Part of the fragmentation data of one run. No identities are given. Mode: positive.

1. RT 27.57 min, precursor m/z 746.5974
183.9731;1.00,547.4217;0.03,561.5746;0.03,605.6362;0.13,661.0077;0.04,728.5537;0.14,729.5593;0.10

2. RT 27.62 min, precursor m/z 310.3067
83.1110;0.02,100.1291;0.02,142.1134;0.02,181.2285;0.02,222.1564;0.03,228.2225;1.00,229.2242;0.06,232.2131;0.05,238.2179;0.03,240.0151;0.02,250.1625;0.06,252.1161;0.02,268.2026;0.03,274.1960;0.03,292.1153;0.26,293.1405;0.08,296.9056;0.02

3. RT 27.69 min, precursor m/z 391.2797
113.0868;0.26,148.9815;0.73,167.0938;0.16,251.0819;0.06,261.0520;0.26,279.0977;1.00,373.3364;0.10

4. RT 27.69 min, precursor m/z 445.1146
91.0529;0.06,105.0321;0.22,105.0685;0.11,117.0683;0.11,129.0686;0.03,147.0640;0.03,149.0427;0.27,167.0536;0.05,176.9909;0.04,223.0609;0.03,225.0402;0.09,311.2899;1.00,312.2935;0.32,324.9808;0.03,341.0132;0.45,342.9970;0.03,359.0234;0.65,405.7896;0.02

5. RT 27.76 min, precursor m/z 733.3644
183.9861;0.94,185.0187;0.09,467.3128;0.09,539.2317;0.07,547.3215;0.11,548.2823;0.09,576.2705;1.00,592.6246;0.07,635.5132;0.08,648.3625;0.19,660.5397;0.10,675.0406;0.18,677.3464;0.12,688.7640;0.09,698.4375;0.10,702.2595;0.12,715.3468;0.93,716.3921;0.43

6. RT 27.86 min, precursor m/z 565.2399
147.1145;0.03,159.0781;0.06,193.0385;0.04,213.1605;0.03,215.1397;0.14,223.0484;0.26,239.0430;0.06,241.0590;0.03,243.1709;0.02,271.2015;0.20,279.1103;0.21,321.0238;0.04,335.1724;0.12,377.0862;0.10,397.0541;0.06,453.1158;0.18,509.1777;0.20,565.2392;1.00

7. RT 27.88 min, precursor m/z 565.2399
215.0579;0.04,241.2497;0.07,243.1570;0.02,271.1340;0.13,279.1663;0.08,335.1529;0.25,371.0469;0.09,377.0781;0.03,393.2826;0.02,453.0980;0.11,505.2628;0.02,507.1733;0.07,509.1939;1.00,510.2385;0.03,547.1822;0.15,548.3950;0.09

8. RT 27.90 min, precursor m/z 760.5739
183.9757;1.00,281.0851;0.05,281.9902;0.03,282.9607;0.05,431.2222;0.05,503.1075;0.07,504.5414;0.06,505.3435;0.04,547.4243;0.04,575.5280;0.10,606.6450;0.04,631.3518;0.04,675.4056;0.13,700.5222;0.05,724.3615;0.03,742.0054;0.03,742.7451;0.10,743.6482;0.06

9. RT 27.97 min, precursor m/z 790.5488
561.6638;0.08,577.0999;0.04,591.4106;0.06,602.8889;0.04,605.6308;1.00,615.2845;0.07,654.4193;0.05,672.7222;0.04,703.6691;0.04,705.5077;0.05,711.2589;0.05,728.3004;0.06,730.2417;0.07,731.2916;0.06,732.7166;0.05,746.3699;0.06,772.5099;0.16,773.6746;0.09

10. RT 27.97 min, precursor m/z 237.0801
116.9665;1.00,134.9767;0.11,152.9870;0.03,195.0332;0.82,237.0806;0.03

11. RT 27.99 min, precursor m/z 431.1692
98.9829;1.00,147.1148;0.03,161.0339;0.40,179.0442;0.17,208.9501;0.40,210.9469;0.19,225.0041;0.08,243.0146;0.06,311.2899;0.23,312.2935;0.10,318.9171;0.03,319.0455;0.03,320.9147;0.07,361.0225;0.02,375.1069;0.08,413.0715;0.02,431.1685;0.60

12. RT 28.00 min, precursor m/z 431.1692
160.9978;0.07,208.8569;0.10,210.9568;0.05,224.9373;0.04,311.2825;0.26,312.3128;0.10,318.9000;0.53,320.8764;1.00,342.9809;0.04,375.0825;0.16,403.9370;0.02,413.2401;0.02

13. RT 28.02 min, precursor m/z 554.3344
91.0531;0.17,104.1057;0.03,117.0683;0.37,129.0681;0.08,184.0706;0.55,185.0742;0.17,186.0750;0.07,199.1299;0.87,207.1137;0.18,311.2901;1.00,496.0919;0.05

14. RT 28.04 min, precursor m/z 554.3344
117.0417;0.04,129.0597;0.03,184.0268;0.15,185.0914;0.07,199.0748;0.25,207.0653;0.88,221.1575;0.17,233.1945;0.03,235.1684;0.04,311.2619;1.00,325.3307;0.07,415.3495;0.02,441.2290;0.11,494.2477;0.06,496.2472;0.06,519.2282;0.37,536.4470;0.18,537.4302;0.28

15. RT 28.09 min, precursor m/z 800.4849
184.1007;1.00,223.9440;0.31,271.2592;0.31,615.6146;0.49,680.8292;0.45,713.5457;0.63,715.2865;0.30,732.5123;0.33,739.4408;0.34,740.6304;0.74,741.4497;0.32,742.7773;0.32,757.6598;0.53,764.0677;0.30,768.4912;0.73,781.7212;0.37,782.6847;0.66,783.3945;0.56

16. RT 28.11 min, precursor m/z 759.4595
184.0067;0.11,217.1363;0.12,219.2200;0.18,430.1187;0.03,468.1906;0.30,503.1572;0.04,504.2049;0.05,524.3199;1.00,564.3843;0.04,574.3411;0.02,605.6411;0.05,628.9836;0.05,629.8198;0.11,630.4305;0.56,685.5712;0.04,686.5189;0.16,741.4365;0.06,742.4934;0.11

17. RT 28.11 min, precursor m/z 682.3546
97.1008;0.06,110.9098;0.06,123.0729;0.06,132.8835;0.06,133.0841;0.33,146.9807;0.07,167.8527;0.06,177.2241;0.07,180.0786;0.06,184.0708;0.13,236.9553;0.07,378.0380;0.07,525.1743;0.12,581.2319;0.36,629.2949;0.07,637.2930;1.00,640.6467;0.06,642.3649;0.07

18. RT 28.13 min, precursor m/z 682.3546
344.0969;0.06,512.3279;0.06,523.4673;0.05,538.1270;0.04,561.3743;0.06,577.4706;0.07,597.1749;0.17,619.4838;0.06,621.7693;0.07,623.4230;0.07,624.6150;0.06,626.3858;0.05,637.3926;1.00,638.1980;0.05,664.2712;0.36,665.5679;0.81,672.7424;0.06,673.6321;0.35

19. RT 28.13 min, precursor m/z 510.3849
104.1057;1.00,124.9981;0.08,184.0706;0.31,449.2338;0.03,510.3833;0.11

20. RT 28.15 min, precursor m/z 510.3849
338.3553;0.08,425.3268;0.12,432.4486;0.06,436.5037;0.06,447.4583;0.13,449.3260;0.57,450.2704;0.21,451.3163;0.08,452.3560;0.07,453.0254;0.07,455.3324;0.14,464.5417;0.08,469.0518;0.07,475.5409;0.08,492.5360;1.00,493.4812;0.94,501.7093;0.08,502.3659;0.22

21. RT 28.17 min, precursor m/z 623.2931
243.2414;0.06,366.4153;0.05,427.2059;0.07,437.3217;0.06,441.4775;0.05,449.1801;0.06,513.5380;0.05,538.2034;0.16,541.1497;0.05,560.5348;0.05,563.2826;0.15,565.4042;0.23,579.4988;0.08,595.2230;0.06,601.9728;0.05,605.4229;0.36,606.3948;0.17,623.2858;1.00

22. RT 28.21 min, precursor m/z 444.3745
188.2112;0.03,230.1501;0.02,310.2892;0.03,311.3042;1.00,325.4038;0.07,341.3524;0.02,359.2358;0.04,360.1583;0.02,366.1855;0.03,381.0840;0.03,384.1681;0.04,385.2439;0.14,386.3395;0.04,388.2050;0.05,400.1218;0.05,402.1562;0.03,426.2461;0.23,427.2539;0.15

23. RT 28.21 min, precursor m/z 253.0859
95.0843;0.18,98.9827;0.06,108.9251;0.78,109.1000;0.13,116.9665;0.58,123.1146;0.07,126.9351;0.13,132.9612;0.22,150.9534;0.15,168.9816;0.91,192.9998;0.12,195.0334;0.35,196.1666;0.10,211.0276;0.06,211.9102;0.08,229.9202;1.00,235.1419;0.06,239.9154;0.27

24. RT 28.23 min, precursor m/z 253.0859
59.0474;0.20,123.0707;0.05,147.1169;0.04,151.0775;0.04,165.1598;0.06,168.9393;0.07,174.9702;0.08,176.9513;0.05,192.9002;0.28,194.9493;1.00,197.0292;0.06,207.1366;0.14,209.0876;0.04,210.1811;0.04,210.9518;0.56,211.9452;0.04,217.1263;0.16,235.1330;0.85

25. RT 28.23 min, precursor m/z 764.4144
184.0705;0.03,216.0969;0.01,219.1711;0.09,241.1526;0.01,242.0751;0.02,285.0804;0.05,300.0909;0.01,327.1628;0.01,328.0856;0.13,518.2546;0.02,546.2490;0.36,736.4185;0.08,764.4139;1.00

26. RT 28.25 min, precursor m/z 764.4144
285.0756;0.06,328.0913;0.14,546.2612;1.00,547.2851;0.15,579.6188;0.03,708.4064;0.05,736.4464;0.22,737.4343;0.09,746.5022;0.02

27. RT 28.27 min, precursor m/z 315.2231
117.0563;0.75,187.1505;0.55,193.0743;0.09,194.9497;0.11,204.9421;0.15,211.8257;0.08,213.1088;0.20,229.8585;0.11,233.1657;0.07,241.1621;0.14,255.0010;0.48,257.0710;0.09,269.1536;0.55,279.1882;0.08,283.2411;0.15,287.1825;0.12,297.2292;1.00,298.2799;0.53

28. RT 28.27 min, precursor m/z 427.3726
95.0841;0.04,101.0584;0.69,106.8621;0.03,111.0425;1.00,115.9051;0.02,129.0528;0.44,147.0630;0.05,172.0551;0.02,209.2117;0.02,243.1944;0.03,309.2076;0.05,310.2131;0.02,324.3231;0.05,409.2961;0.03

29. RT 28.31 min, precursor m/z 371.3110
110.9476;0.02,128.9768;0.20,147.0479;0.20,195.0220;0.12,241.0938;0.38,259.1555;1.00,265.2009;0.07,268.2194;0.04,283.1666;0.09,287.1098;0.02,295.0558;0.05,309.3289;0.14,311.0939;0.06,328.9681;0.44,330.1020;0.04,353.2156;0.82,354.2665;0.08,355.0373;0.38

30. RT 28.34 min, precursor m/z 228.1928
151.0974;0.03,175.0881;0.30,193.0958;0.78,210.1013;0.15,211.0738;1.00

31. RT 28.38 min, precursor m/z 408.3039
93.0686;0.09,95.0843;0.33,105.0678;0.07,107.0841;0.15,109.0997;0.47,119.0147;0.08,121.0994;0.26,123.1150;0.30,135.1149;0.21,136.0407;1.00,137.1306;0.17,149.1301;0.36,163.1461;0.14,177.1610;0.09,191.1770;0.07,203.1757;0.06,217.1922;0.07,408.3014;0.36

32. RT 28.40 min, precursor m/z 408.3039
136.0348;0.42,149.1037;0.22,163.2100;0.21,220.0921;0.27,221.1272;1.00,222.2081;0.12,249.2555;0.34,250.1935;0.84,266.1414;0.60,273.2177;0.45,294.1600;0.23,334.3372;0.19,362.2753;0.81,363.3091;0.59,366.2641;0.15,373.3263;0.12,390.2616;0.76,391.3066;0.77

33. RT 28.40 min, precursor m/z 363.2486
95.0841;0.13,98.8949;0.06,103.8816;0.06,109.0995;0.17,113.8377;0.09,121.0985;0.08,149.0210;1.00,149.1302;0.09,231.9194;0.18,245.0560;0.06,251.0418;0.14,283.9322;0.06,313.2835;0.16,322.8479;0.30,325.7542;0.07,326.1707;0.07,337.3813;0.06,345.2076;0.08

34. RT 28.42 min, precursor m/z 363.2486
99.0779;0.18,148.9510;0.27,247.0214;1.00,265.0839;0.16,303.1918;0.04,307.1787;0.03,345.3086;0.15,346.2508;0.03,363.2485;0.13

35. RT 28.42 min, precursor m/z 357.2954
115.0374;0.24,227.9220;0.13,237.9176;0.04,265.9370;0.04,267.9637;0.34,269.0777;0.03,276.8140;0.02,279.9529;0.03,287.0019;0.04,298.8427;0.04,316.8536;1.00,317.8547;0.04,326.8488;0.23

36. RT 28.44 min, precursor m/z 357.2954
113.1173;0.06,114.9871;0.34,133.0326;0.16,209.0316;0.02,212.0993;0.02,227.1143;0.20,245.0866;1.00,265.2873;0.06,285.2755;0.02,287.2205;0.05,297.0167;0.06,301.1458;0.03,302.2024;0.02,311.2827;0.03,312.8901;0.07,329.2415;0.02,339.2223;0.48,340.1396;0.05

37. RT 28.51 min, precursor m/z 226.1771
149.1258;0.02,173.1049;0.29,190.2077;0.03,191.1232;0.35,208.1338;1.00,209.1159;0.63

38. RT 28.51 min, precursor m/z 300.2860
204.0408;0.14,227.9226;0.53,229.9200;1.00,239.9142;0.23,240.9397;0.56,254.1944;0.30,276.9636;0.33,278.8087;0.23,282.2749;0.26

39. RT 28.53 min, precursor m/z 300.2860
102.1122;0.03,115.0684;0.02,133.0269;0.06,155.9971;0.06,159.2086;0.03,176.1632;0.04,194.0116;0.04,196.0267;0.03,226.9600;0.04,240.1919;0.05,244.1063;0.03,254.2233;0.05,254.8726;0.04,256.0213;0.03,258.1801;0.07,265.1562;0.05,283.1954;1.00

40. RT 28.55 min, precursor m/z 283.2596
85.0816;0.03,129.1241;0.07,139.1267;0.04,167.1728;0.03,169.0092;0.03,171.1345;0.07,177.1245;0.10,180.1838;0.02,181.0285;0.06,191.1431;0.06,205.1317;0.06,223.1359;0.02,224.1985;0.02,226.8832;0.02,237.2218;0.07,248.2533;0.12,255.1454;0.02,265.2874;1.00

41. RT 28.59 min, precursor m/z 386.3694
103.0561;0.03,126.9792;0.03,186.9236;0.02,208.8682;0.02,297.2729;0.06,308.2907;0.06,310.3058;0.17,324.3199;0.10,325.3244;1.00,330.1418;0.03,336.2892;0.04,354.2950;0.55,368.3106;0.15,373.4337;0.02

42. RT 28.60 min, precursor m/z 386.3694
209.0735;0.03,223.0952;0.02,278.1839;0.02,297.2921;0.03,299.2683;0.02,310.2285;0.03,324.4019;0.09,325.3472;0.90,327.0085;0.11,328.1062;0.04,330.2221;0.02,341.2529;0.04,354.3126;0.75,359.1765;0.02,368.3368;1.00,369.3126;0.12

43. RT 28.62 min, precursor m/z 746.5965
183.9722;1.00,339.3671;0.02,463.2877;0.02,552.4048;0.02,605.6923;0.17,649.6136;0.02,661.3770;0.03,687.4525;0.02,703.2766;0.03,711.5859;0.02,728.5042;0.07,729.4662;0.12,746.6033;0.07

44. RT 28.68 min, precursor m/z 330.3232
254.0078;0.04,270.2573;0.15,312.3822;0.22,313.2860;1.00

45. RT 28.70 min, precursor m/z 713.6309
321.2120;0.07,377.2112;0.06,422.2974;0.04,463.2281;0.04,500.2297;0.11,504.2167;0.03,528.3656;0.04,584.3124;0.06,615.5846;0.02,640.2989;0.15,653.1587;0.05,654.7253;0.05,655.5316;0.07,669.9092;0.02,678.3331;0.03,695.4661;0.14,696.4034;1.00,697.3074;0.02

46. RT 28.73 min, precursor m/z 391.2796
113.0564;0.27,148.9614;0.83,167.0598;0.15,251.0421;0.07,261.0565;0.21,279.0981;1.00,373.2582;0.09,373.9799;0.03

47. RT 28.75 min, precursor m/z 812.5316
184.0878;0.07,207.9039;1.00,558.4956;0.09,583.1145;0.05,594.4502;0.05,605.5295;1.00,627.6360;0.81,671.5969;0.06,714.6805;0.56,715.5151;0.11,725.5702;0.75,750.0017;0.06,752.5033;0.09,753.6381;0.18,768.0353;0.05,769.5680;0.05,794.5352;0.17,795.6581;0.10

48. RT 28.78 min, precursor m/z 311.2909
123.1456;0.06,129.0042;0.03,137.0398;0.06,167.1373;0.06,187.2092;0.03,205.1410;0.07,233.1057;0.17,251.2077;0.06,252.9271;0.07,255.1521;0.04,265.1954;0.07,265.9361;0.04,267.2093;0.06,269.2563;0.06,275.2676;0.15,279.2289;0.06,282.9592;0.05,293.2261;1.00

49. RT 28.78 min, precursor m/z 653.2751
329.0926;0.11,369.1778;0.15,385.1548;0.04,409.0580;0.08,447.1637;0.05,541.1497;0.37,597.2116;1.00,653.2724;0.71

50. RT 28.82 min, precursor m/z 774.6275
183.9819;1.00,339.2968;0.02,483.4731;0.02,510.3686;0.03,589.6424;0.03,633.5310;0.04,660.5807;0.04,674.6907;0.02,691.5404;0.02,694.3302;0.03,714.5575;0.02,715.6473;0.07,716.4509;0.06,731.8115;0.06,738.7371;0.04,747.2467;0.03,756.7035;0.20,757.8069;0.07

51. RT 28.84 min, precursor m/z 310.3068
109.0960;0.08,151.1685;0.08,170.0209;0.10,199.0182;0.08,212.1568;0.10,218.1524;0.16,221.1932;0.26,228.2867;0.09,235.1968;0.19,236.0005;0.08,250.0010;0.42,251.0813;0.12,266.1633;0.25,282.1701;0.08,287.3536;0.10,292.1277;1.00,293.1719;0.68,294.2515;0.11

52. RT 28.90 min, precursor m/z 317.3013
75.0492;0.24,85.1036;0.07,93.0151;0.83,107.0682;0.13,127.1258;0.05,206.8219;0.02,211.1922;0.03,225.0848;0.07,233.1903;0.02,257.1398;0.09,261.2633;0.04,271.2260;0.05,276.2553;0.03,285.1917;0.04,299.2748;1.00,300.1752;0.08

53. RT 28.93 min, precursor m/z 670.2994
414.2547;0.03,482.7051;0.03,558.0984;0.03,572.5413;0.05,585.1679;0.06,610.9269;0.02,611.8475;0.03,613.1284;0.06,614.3201;0.38,634.6183;0.02,635.5056;0.04,651.5092;0.02,652.6804;0.19,653.3654;1.00,654.6749;0.03

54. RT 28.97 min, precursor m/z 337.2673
181.0040;0.05,183.0971;0.07,205.0990;0.06,213.2721;0.06,217.2397;0.05,219.0705;0.07,235.1959;0.09,249.1874;0.06,255.1529;0.06,259.2171;0.05,277.1370;0.06,279.0746;0.08,280.1104;0.05,295.1024;0.09,299.1726;0.07,301.3702;0.16,319.2400;1.00,320.1458;0.11

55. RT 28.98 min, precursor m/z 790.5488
99.0742;0.04,99.8901;0.04,142.1140;0.04,184.0704;1.00,185.0744;0.10,187.8236;0.04,210.1046;0.05,245.0275;0.04,266.1868;0.04,409.3438;0.04,487.4713;0.05,514.6577;0.04,605.5482;0.11,607.6926;0.05,640.2050;0.05,747.8188;0.04

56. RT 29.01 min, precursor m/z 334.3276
95.0845;0.16,109.0995;0.29,114.0263;0.06,121.0997;0.13,123.1154;0.25,135.1152;0.12,137.1305;0.12,149.1305;0.12,164.9188;0.09,176.0600;0.06,177.1608;0.08,178.9292;0.06,289.2880;0.06,299.2680;0.13,302.3634;0.05,312.8005;0.06,316.3525;0.06,317.2792;1.00

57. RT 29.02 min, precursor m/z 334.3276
189.0518;0.04,193.2440;0.05,210.2173;0.06,212.2684;0.06,223.9793;0.10,236.2639;0.05,249.9445;0.08,252.1458;0.09,260.1571;0.05,271.3331;0.08,274.0872;0.06,288.2782;0.05,289.2079;0.05,292.3145;0.10,299.2212;0.15,306.3137;0.05,316.2368;0.35,317.2849;1.00

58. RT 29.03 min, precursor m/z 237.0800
116.9666;0.77,134.9768;0.11,152.9872;0.02,195.0334;1.00,237.0804;0.07

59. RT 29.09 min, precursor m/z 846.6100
504.3471;0.04,526.4355;0.04,562.2838;0.04,564.2125;0.04,605.6021;0.11,639.6512;0.05,661.6084;1.00,679.4360;0.06,705.6316;0.09,748.6348;0.07,759.7380;0.10,786.4384;0.05,787.5209;0.08,797.8040;0.06,802.8608;0.04,810.9319;0.07,828.6727;0.19,829.6957;0.10

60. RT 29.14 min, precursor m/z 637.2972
184.0706;0.03,337.0188;0.07,393.0807;0.16,469.1110;0.05,525.1719;0.41,581.2340;1.00,637.2947;0.20

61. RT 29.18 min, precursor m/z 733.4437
184.0001;0.29,417.0575;0.03,660.4108;0.05,675.4644;0.04,689.9304;0.02,697.4431;0.03,698.4741;0.41,703.4437;0.02,714.6243;0.07,715.5956;0.17,716.4373;1.00

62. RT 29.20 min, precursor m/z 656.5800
193.0254;0.09,293.2072;0.09,370.2008;0.14,371.1977;0.26,372.3385;0.18,516.3648;0.08,536.3477;0.15,556.3262;0.09,571.2746;0.07,588.7900;0.07,593.0963;0.10,596.2556;0.20,599.2482;0.25,600.2935;1.00,612.6600;0.10,627.0094;0.08,638.4276;0.44,639.4738;0.77

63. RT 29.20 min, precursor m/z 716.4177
135.0787;0.19,149.0939;0.09,151.0731;0.30,163.1089;0.03,163.1458;0.08,184.0708;1.00,191.1401;0.73,192.1434;0.08,207.1348;0.15,219.1714;0.06,493.0493;0.07,494.0507;0.08,495.0503;0.11,509.0817;0.09,510.0863;0.17,511.0827;0.35,528.0986;0.04,529.0957;0.05

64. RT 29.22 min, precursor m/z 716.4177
184.0245;0.05,191.0914;0.11,207.0644;0.48,285.0916;0.06,401.3091;0.04,410.2234;1.00,503.3271;0.10,508.3502;0.11,510.2927;0.07,511.1650;0.09,548.0591;0.48,604.3628;0.23,631.1865;0.06,642.4236;0.05,660.2870;0.37,681.5990;0.04,698.4153;0.18,699.4141;0.26

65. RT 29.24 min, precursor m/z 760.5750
183.9699;1.00,281.1491;0.04,282.0742;0.05,503.9724;0.03,505.2045;0.07,524.3884;0.06,525.3872;0.07,547.3832;0.04,575.6040;0.07,606.6166;0.06,630.3800;0.04,631.3256;0.07,675.0775;0.05,697.4137;0.06,700.4520;0.03,725.3905;0.05,742.4893;0.10,743.5378;0.13

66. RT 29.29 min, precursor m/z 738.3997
184.0706;0.01,191.1403;0.02,213.1218;0.14,530.2544;0.01,532.2717;0.01,548.2648;0.24,738.3991;1.00

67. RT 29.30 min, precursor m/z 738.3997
213.1166;0.05,496.2929;0.02,530.4199;0.06,532.3071;0.06,547.3446;0.02,548.2971;1.00,549.2510;0.18,679.3975;0.03,694.4972;0.02,695.4645;0.02,720.5212;0.07

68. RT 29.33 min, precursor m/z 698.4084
191.0997;0.03,452.1928;0.20,508.2496;0.30,586.4067;0.09,600.5796;0.03,638.4299;0.03,641.4615;0.03,642.3612;1.00,653.4564;0.05,680.9389;0.05,681.6575;0.05

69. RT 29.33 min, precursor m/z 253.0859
108.9251;0.49,109.0997;0.09,116.9665;0.38,123.1150;0.07,126.9349;0.11,132.9611;0.22,150.9536;0.15,150.9709;0.06,168.9817;1.00,193.0000;0.17,195.0331;0.52,196.1658;0.06,197.1149;0.06,211.0272;0.15,211.9112;0.07,229.9203;0.88,235.1631;0.07,239.9155;0.26

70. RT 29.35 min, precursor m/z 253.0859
123.1439;0.02,169.0371;0.03,177.0606;0.04,191.1999;0.02,192.9551;0.27,194.9540;1.00,197.1512;0.03,207.1736;0.06,209.1400;0.02,210.9795;0.41,217.1677;0.11,235.1673;0.62,236.2017;0.03

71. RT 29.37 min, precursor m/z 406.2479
135.1134;0.07,171.0487;0.08,180.1603;0.07,203.2169;0.10,290.2072;0.08,302.8907;0.12,306.2243;0.06,321.2742;0.10,333.2580;0.07,346.1244;0.25,364.2893;0.14,365.4318;0.08,371.4125;0.15,378.3489;0.14,388.1796;1.00,389.3133;0.57,390.3128;0.15,391.2891;0.26

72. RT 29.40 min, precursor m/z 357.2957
100.0743;0.03,115.0375;0.30,227.9222;0.14,237.9175;0.04,265.9369;0.04,267.9640;0.32,279.9530;0.04,287.0026;0.04,298.8429;0.05,316.8538;1.00,317.8557;0.04,326.8490;0.23,339.2296;0.02

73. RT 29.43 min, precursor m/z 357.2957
113.1060;0.08,115.0115;0.37,133.0674;0.26,221.2076;0.02,227.0826;0.17,235.1146;0.03,245.1199;1.00,249.0476;0.02,296.1682;0.03,297.2554;0.05,299.2688;0.04,301.2047;0.04,313.1834;0.05,315.1407;0.04,329.7580;0.03,339.1964;0.30,340.3242;0.07,348.9403;0.04

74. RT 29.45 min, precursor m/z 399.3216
191.0891;0.04,193.1559;0.05,199.0339;0.15,205.2081;0.07,219.1590;0.09,245.0428;0.07,255.0982;0.38,273.1763;0.15,287.1868;0.10,299.1100;1.00,301.2018;0.08,315.2683;0.05,343.3044;0.06,353.2955;0.87,355.3622;0.06,363.2544;0.06,381.2624;0.63,382.2224;0.04

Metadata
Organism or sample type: Homo sapiens
Instrument: LTQ Orbitrap Velos
Run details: time: 48 h; extract: MPLEx chloroform/methanol, organic phase (lipids); treatment: pandemic H1N1 influenza virus (Cal04); material: cultured lung cells, lipid extract; method: lipidomics LC-MS/MS, positive mode, C18 column, LTQ Orbitrap Velos; strain: Calu-3
Project: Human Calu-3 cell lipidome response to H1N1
